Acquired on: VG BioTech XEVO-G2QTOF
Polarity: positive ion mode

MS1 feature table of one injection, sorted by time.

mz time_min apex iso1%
184.136 12.69 1.9e2 -
187.122 12.72 1.3e2 -
429.002 12.73 2.0e2 -
146.981 12.74 3.6e2 -
335.206 12.74 2.5e2 -
129.108 12.74 1.6e2 -
383.184 12.74 1.4e2 -
337.216 12.75 2.0e2 -
363.155 12.75 1.9e2 -
381.173 12.76 1.5e2 -
191.965 12.76 1.2e2 -
200.131 12.78 2.1e2 -
187.977 12.78 1.9e2 -
136.061 12.80 3.9e2 -
153.961 12.80 3.9e2 -
91.011 12.80 2.7e2 -
172.988 12.80 2.5e2 -
201.020 12.80 1.8e2 -
95.044 12.80 1.8e2 -
256.913 12.82 3.7e2 -
154.964 12.82 3.6e2 -
143.978 12.82 1.8e2 -
236.950 12.82 1.5e2 -
137.965 12.85 2.8e2 -
130.007 12.85 2.2e2 -
258.906 12.85 1.5e2 -
242.986 12.85 1.3e2 -
140.951 12.86 3.5e2 -
196.994 12.87 2.0e2 -
186.956 12.87 2.0e2 -
111.524 12.89 3.4e2 -
308.090 12.89 1.4e2 -
179.995 12.89 1.3e2 -
178.947 12.89 1.1e2 -
176.953 12.90 3.3e2 -
127.973 12.90 1.2e2 -
202.955 12.90 2.3e2 -
199.982 12.91 2.3e2 -
141.986 12.91 1.5e2 -
146.979 12.91 1.4e2 -
253.908 12.91 2.8e2 -
358.835 12.91 1.4e2 -
127.970 12.91 1.3e2 -
356.846 12.92 2.3e2 -
255.914 12.92 1.6e2 -
160.983 12.92 2.4e2 -
125.963 12.92 2.1e2 -
130.965 12.92 3.6e2 -
354.842 12.92 3.5e2 30
341.809 12.92 3.3e2 -
353.836 12.92 1.8e2 -
126.959 12.92 1.7e2 -
283.914 12.93 2.2e2 -
137.987 12.93 1.4e2 -
140.467 12.93 1.4e2 -
188.957 12.93 2.6e2 -
313.817 12.93 2.1e2 -
140.948 12.93 2.0e2 -
180.990 12.93 1.5e2 -
280.912 12.93 1.4e2 -
252.922 12.93 1.3e2 -
256.920 12.94 3.7e2 -
239.888 12.94 1.3e2 -
144.982 12.94 2.8e2 -
213.887 12.94 2.7e2 -
249.911 12.94 2.2e2 -
146.982 12.94 2.1e2 -
131.531 12.94 1.6e2 -
186.989 12.94 1.2e2 -
158.002 12.95 2.9e2 -
156.988 12.95 2.8e2 -
141.983 12.95 2.4e2 -
283.908 12.95 2.2e2 -
149.929 12.95 1.9e2 -
152.995 12.95 1.7e2 -
137.964 12.95 1.7e2 -
214.899 12.95 1.2e2 -
159.981 12.95 1.2e2 -
147.931 12.95 1.9e2 -
274.857 12.95 1.7e2 -
109.023 12.96 2.8e2 -
91.504 12.96 2.6e2 -
130.007 12.96 1.6e2 -
153.959 12.96 1.3e2 -
223.994 12.97 2.1e2 -
242.891 12.97 1.9e2 -
149.990 12.97 1.6e2 -
143.038 12.97 1.6e2 -
102.033 12.97 1.3e2 -
181.978 13.00 3.2e2 -
111.984 13.00 2.8e2 -
139.985 13.00 2.8e2 -
109.523 13.00 2.4e2 -
219.924 13.00 2.1e2 -
111.969 13.00 1.7e2 -
149.932 13.00 1.4e2 -
186.980 13.01 3.8e2 -
88.507 13.01 1.2e2 -
156.968 13.03 2.5e2 -
159.967 13.04 3.1e2 -
